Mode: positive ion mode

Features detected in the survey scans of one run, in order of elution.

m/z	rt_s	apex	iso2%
132.046	79	3.8e1	-
429.002	79	2.8e1	-
124.038	79	8.1e1	-
340.996	79	7.8e1	-
261.053	79	4.0e1	-
147.954	79	2.8e1	-
381.837	79	2.7e1	-
382.842	80	4.5e1	-
144.961	80	3.1e1	-
454.995	80	3.0e1	-
342.996	80	2.3e1	-
493.971	80	5.3e1	-
326.979	81	2.9e1	-
142.989	81	7.2e1	-
139.987	81	6.9e1	-
128.951	81	5.4e1	-
298.085	82	3.4e1	-
386.837	82	3.2e1	-
310.967	82	2.4e1	-
158.961	82	9.5e1	-
182.964	82	8.2e1	-
380.838	82	4.5e1	-
125.965	82	4.1e1	-
279.025	82	2.6e1	-
104.052	82	2.5e1	-
261.055	83	4.3e1	-
130.966	83	2.8e1	-
117.959	83	5.3e1	-
137.964	83	3.5e1	-
140.950	83	3.2e1	-
138.975	84	3.1e1	-
187.981	84	2.8e1	-
150.057	84	1.0e2	-
491.965	84	3.6e1	-
383.835	84	3.0e1	-
133.032	85	6.6e1	-
454.990	85	5.6e1	-
287.969	85	5.5e1	-
116.953	85	4.5e1	-
456.988	85	2.6e1	-
